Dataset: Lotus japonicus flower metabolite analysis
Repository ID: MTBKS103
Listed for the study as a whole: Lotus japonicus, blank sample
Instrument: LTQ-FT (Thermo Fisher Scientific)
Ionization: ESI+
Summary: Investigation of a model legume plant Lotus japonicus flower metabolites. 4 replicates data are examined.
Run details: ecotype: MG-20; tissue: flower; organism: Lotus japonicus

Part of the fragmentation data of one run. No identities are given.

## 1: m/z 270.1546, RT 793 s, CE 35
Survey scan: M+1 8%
strong (>30%): 252.937
weak (<5%): 253.981 163.071

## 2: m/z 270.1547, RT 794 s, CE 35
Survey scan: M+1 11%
strong (>30%): 252.952
weak (<5%): 254.198

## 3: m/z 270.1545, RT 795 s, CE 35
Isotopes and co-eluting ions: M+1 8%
strong (>30%): 252.948
weak (<5%): 251.848

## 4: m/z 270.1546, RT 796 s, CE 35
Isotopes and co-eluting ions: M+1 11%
strong (>30%): 252.927

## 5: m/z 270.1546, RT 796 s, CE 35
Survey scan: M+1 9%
strong (>30%): 252.973
medium (5-30%): 252.264
weak (<5%): 253.964 233.864

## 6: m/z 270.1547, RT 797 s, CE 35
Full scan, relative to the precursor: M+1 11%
strong (>30%): 252.953
medium (5-30%): 251.964

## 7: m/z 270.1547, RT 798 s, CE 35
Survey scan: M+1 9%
strong (>30%): 252.961
weak (<5%): 254.057 250.943 234.010 162.951

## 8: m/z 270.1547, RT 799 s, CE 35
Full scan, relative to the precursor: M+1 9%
strong (>30%): 252.997
weak (<5%): 251.220

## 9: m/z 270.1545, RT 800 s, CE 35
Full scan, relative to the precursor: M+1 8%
strong (>30%): 253.012
weak (<5%): 251.105 233.938 216.836 162.997

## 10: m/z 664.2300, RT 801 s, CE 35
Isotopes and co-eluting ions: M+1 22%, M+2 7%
strong (>30%): 496.472 438.709 364.772 306.993 264.985
medium (5-30%): 628.708 628.018 592.833 460.872 454.865 437.955 421.217 418.659 402.840 364.116 322.894 286.804 269.163 255.026 228.980 211.074
weak (<5%): 495.107 478.987 436.824 420.455 347.296 314.793 306.288

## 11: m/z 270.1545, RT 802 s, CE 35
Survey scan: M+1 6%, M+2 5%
strong (>30%): 252.893
weak (<5%): 254.012 251.173 233.990

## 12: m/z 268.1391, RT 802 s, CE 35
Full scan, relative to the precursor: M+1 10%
strong (>30%): 250.843 250.016 232.800
medium (5-30%): 214.967
weak (<5%): 251.835 223.184 211.035 196.920 162.859 155.176 127.139

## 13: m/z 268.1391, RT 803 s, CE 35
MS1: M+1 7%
strong (>30%): 250.719
medium (5-30%): 233.095 215.047
weak (<5%): 211.085 197.067 162.938 155.105 127.091

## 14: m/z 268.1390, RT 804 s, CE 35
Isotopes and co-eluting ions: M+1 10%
strong (>30%): 250.887 250.165 232.994
medium (5-30%): 232.246 215.100
weak (<5%): 227.272 211.185 196.962 163.093 155.177 127.083

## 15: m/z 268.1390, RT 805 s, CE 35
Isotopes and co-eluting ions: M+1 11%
strong (>30%): 251.063 250.296 233.037
medium (5-30%): 215.192 89.100
weak (<5%): 223.017 210.905 197.005 162.921 155.082 127.134

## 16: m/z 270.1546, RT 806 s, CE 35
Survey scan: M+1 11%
strong (>30%): 253.010
weak (<5%): 254.005

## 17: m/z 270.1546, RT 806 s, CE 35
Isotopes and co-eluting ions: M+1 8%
strong (>30%): 252.933
weak (<5%): 253.966

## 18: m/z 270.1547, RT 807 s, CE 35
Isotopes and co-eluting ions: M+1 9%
strong (>30%): 252.964
weak (<5%): 233.866 163.069

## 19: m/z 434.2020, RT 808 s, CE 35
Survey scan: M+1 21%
strong (>30%): 182.035
medium (5-30%): 165.152 136.156
weak (<5%): 183.049 147.134

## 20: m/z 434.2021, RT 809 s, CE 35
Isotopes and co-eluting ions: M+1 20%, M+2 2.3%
strong (>30%): 182.047
medium (5-30%): 165.172 136.080
weak (<5%): 183.091 147.061

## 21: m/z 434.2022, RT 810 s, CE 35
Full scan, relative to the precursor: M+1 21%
strong (>30%): 182.109
medium (5-30%): 165.108
weak (<5%): 183.147 147.164

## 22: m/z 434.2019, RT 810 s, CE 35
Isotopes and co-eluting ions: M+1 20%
strong (>30%): 182.119
medium (5-30%): 165.060
weak (<5%): 183.197 147.129

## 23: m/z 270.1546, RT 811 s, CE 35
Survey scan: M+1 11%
strong (>30%): 252.946

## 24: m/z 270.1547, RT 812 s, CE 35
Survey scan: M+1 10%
strong (>30%): 252.983
weak (<5%): 254.017

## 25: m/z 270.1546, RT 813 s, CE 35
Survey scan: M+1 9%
strong (>30%): 252.937

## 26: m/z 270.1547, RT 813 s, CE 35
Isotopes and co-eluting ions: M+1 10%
strong (>30%): 252.948
weak (<5%): 253.987

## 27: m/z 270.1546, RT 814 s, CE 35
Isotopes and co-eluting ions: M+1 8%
strong (>30%): 252.930
weak (<5%): 254.013

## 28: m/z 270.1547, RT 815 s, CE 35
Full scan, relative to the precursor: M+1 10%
strong (>30%): 252.990
medium (5-30%): 252.289
weak (<5%): 233.932

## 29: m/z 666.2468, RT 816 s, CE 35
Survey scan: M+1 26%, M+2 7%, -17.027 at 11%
strong (>30%): 648.762 516.784 458.771
medium (5-30%): 648.129 647.167 630.983 630.022 536.134 516.051 496.529 474.935 456.977 364.894 342.934 326.920 325.001 306.960 285.111
weak (<5%): 629.093 537.151 460.859 441.169 365.836 363.069 322.878 309.125 266.012 255.052

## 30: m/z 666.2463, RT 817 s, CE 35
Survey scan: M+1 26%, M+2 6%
strong (>30%): 648.797 516.787 458.940
medium (5-30%): 648.183 631.047 536.222 515.945 496.676 474.862 458.203 457.022 365.848 364.920 342.888 326.969 325.055 306.927 284.921
weak (<5%): 647.235 630.023 629.178 498.003 441.104 364.233 326.364 322.988 265.055 255.135

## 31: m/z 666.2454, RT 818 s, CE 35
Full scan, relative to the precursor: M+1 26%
strong (>30%): 648.700 458.916
medium (5-30%): 630.997 515.952 496.202 474.677 457.038 365.013 364.384 326.753 325.009 306.942 285.059
weak (<5%): 647.245 629.652 536.225 499.174 498.290 497.529 496.897 460.688 458.263 441.082 439.725 365.994 342.824 322.830 255.100

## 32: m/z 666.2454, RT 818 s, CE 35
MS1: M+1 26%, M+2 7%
strong (>30%): 648.895 516.806 458.733 364.812
medium (5-30%): 648.164 630.980 629.791 516.019 498.790 497.852 496.498 474.882 456.929 439.662 365.811 342.956 326.932 325.132 322.965 306.893 285.089
weak (<5%): 536.165 455.831 446.749 309.005 308.036 264.977 255.052

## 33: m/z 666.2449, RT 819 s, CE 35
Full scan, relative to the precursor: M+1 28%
strong (>30%): 648.631 458.725
medium (5-30%): 647.663 631.236 630.615 629.501 516.800 515.909 497.476 496.497 474.978 457.021 365.884 364.852 326.850 324.992 306.948 284.973
weak (<5%): 498.800 455.306 438.400 366.927 342.871 309.151 308.010 284.275 264.974 255.039

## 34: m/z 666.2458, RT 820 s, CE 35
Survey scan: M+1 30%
strong (>30%): 648.650
medium (5-30%): 631.016 630.382 629.371 516.846 516.111 497.753 496.289 474.757 459.025 458.413 457.002 439.686 365.821 364.838 326.778 324.970 306.968 284.959 264.855
weak (<5%): 498.766 438.059 342.989 322.914 309.072 265.957 255.089 211.177

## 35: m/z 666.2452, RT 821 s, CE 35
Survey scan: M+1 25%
strong (>30%): 648.940 516.804 458.745 364.827
medium (5-30%): 648.324 631.006 630.345 629.494 515.912 497.589 496.592 474.964 456.997 439.832 438.856 365.797 342.909 326.765 325.047 322.789 307.925 306.867 285.060 264.957 255.002
weak (<5%): 647.470 441.050 210.999

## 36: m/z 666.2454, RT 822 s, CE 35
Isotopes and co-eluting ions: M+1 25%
strong (>30%): 648.643 458.942
medium (5-30%): 631.129 630.256 629.364 515.867 496.915 475.026 458.315 457.007 365.924 365.052 364.412 326.875 325.023 306.896 285.098 264.989
weak (<5%): 495.939 456.075 439.686 438.707 342.891 326.263 322.897 308.101 266.005 255.181

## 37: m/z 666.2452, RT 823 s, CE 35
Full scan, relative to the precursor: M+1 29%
strong (>30%): 648.833 516.843 458.726 364.829
medium (5-30%): 647.981 630.987 629.818 516.007 497.513 496.510 474.930 456.925 438.731 365.800 342.898 326.807 325.125 307.021 285.000 255.103
weak (<5%): 461.079 455.812 439.845 366.845 363.227 307.937 265.997 265.051

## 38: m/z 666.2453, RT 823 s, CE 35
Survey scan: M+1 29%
strong (>30%): 648.825 516.769 458.963 364.839
medium (5-30%): 648.115 631.110 496.358 458.359 456.967 365.841 342.958 326.797 325.000 306.922 285.035
weak (<5%): 629.825 628.995 515.962 496.974 475.182 474.552 440.929 439.760 438.834 322.936 264.983 255.067 211.146

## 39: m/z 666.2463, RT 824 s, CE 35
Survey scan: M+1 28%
strong (>30%): 648.682 459.011
medium (5-30%): 630.953 629.679 516.776 516.104 496.443 474.968 458.308 456.979 365.812 364.876 326.928 324.982 307.002 284.963
weak (<5%): 498.540 497.508 439.700 438.680 364.192 362.977 343.064 322.814 307.912 264.970 254.962 211.059

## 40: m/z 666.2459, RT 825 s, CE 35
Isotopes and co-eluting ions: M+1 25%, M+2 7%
strong (>30%): 648.770 516.799 458.805
medium (5-30%): 648.169 631.245 516.085 497.212 496.241 474.887 456.956 365.961 364.787 342.823 326.904 325.085 306.886 284.975
weak (<5%): 647.542 630.639 629.951 629.011 498.267 439.443 438.445 322.780 309.269 265.031 255.055

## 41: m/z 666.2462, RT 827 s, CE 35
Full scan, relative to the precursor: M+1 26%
strong (>30%): 648.917 516.832 458.815
medium (5-30%): 648.225 631.002 629.673 515.987 496.390 474.749 456.919 365.837 364.844 342.953 326.846 325.057 306.921 284.907
weak (<5%): 498.514 497.519 460.819 440.950 439.666 438.839 364.212 322.857 309.025 264.800 211.122

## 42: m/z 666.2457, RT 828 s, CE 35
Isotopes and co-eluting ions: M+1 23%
strong (>30%): 648.627 458.873
medium (5-30%): 630.968 516.818 516.164 496.417 474.779 457.008 365.916 364.824 326.909 325.083 306.958 284.981
weak (<5%): 629.520 536.247 497.530 460.540 458.272 454.686 441.038 362.945 342.943 323.084 308.986 308.036 286.782 255.061

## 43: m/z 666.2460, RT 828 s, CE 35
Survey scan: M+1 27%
strong (>30%): 648.713 516.792 458.806
medium (5-30%): 647.950 631.169 516.029 496.474 474.801 457.053 364.857 342.946 326.830 324.959 306.887 284.922
weak (<5%): 630.501 629.848 498.723 495.663 439.676 438.444 365.851 364.075 326.223 309.242 308.005 264.870 255.147

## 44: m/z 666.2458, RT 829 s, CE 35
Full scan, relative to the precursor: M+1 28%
strong (>30%): 648.689 458.766
medium (5-30%): 630.905 629.597 516.816 516.003 496.594 474.738 457.022 365.788 364.789 342.976 326.885 324.996 306.904 284.962
weak (<5%): 613.070 497.806 495.500 460.660 456.281 441.119 439.701 438.671 363.053 309.129 264.924 255.085

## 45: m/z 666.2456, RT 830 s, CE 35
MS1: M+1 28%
strong (>30%): 648.666 458.811
medium (5-30%): 631.191 630.495 516.848 516.127 496.604 475.071 456.961 364.914 326.981 325.004 306.955 284.958
weak (<5%): 629.290 498.914 497.819 474.303 439.732 438.854 366.016 342.892 326.241 324.075 322.766 309.152 264.932 255.026

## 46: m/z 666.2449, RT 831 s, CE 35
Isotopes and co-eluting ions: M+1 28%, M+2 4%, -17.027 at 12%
strong (>30%): 648.721 458.950
medium (5-30%): 630.911 516.812 515.906 496.500 474.696 456.986 365.830 364.764 327.050 325.078 306.939 284.954
weak (<5%): 629.709 536.202 498.497 497.439 460.393 458.190 440.952 362.962 343.024 326.399 309.212 307.964 265.049 255.014

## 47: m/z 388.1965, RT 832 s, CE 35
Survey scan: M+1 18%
strong (>30%): 138.052
weak (<5%): 343.232 250.116 139.135

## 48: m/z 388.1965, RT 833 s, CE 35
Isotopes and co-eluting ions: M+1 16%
strong (>30%): 138.050 121.113
weak (<5%): 250.211 139.161

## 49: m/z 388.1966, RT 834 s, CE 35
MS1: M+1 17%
strong (>30%): 138.081 121.068
weak (<5%): 250.131 249.093 139.077

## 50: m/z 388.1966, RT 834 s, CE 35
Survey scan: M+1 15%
strong (>30%): 138.082 121.071
weak (<5%): 371.032 249.005 139.098

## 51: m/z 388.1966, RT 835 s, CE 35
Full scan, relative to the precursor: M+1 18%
strong (>30%): 138.085 121.062
weak (<5%): 249.092 122.124
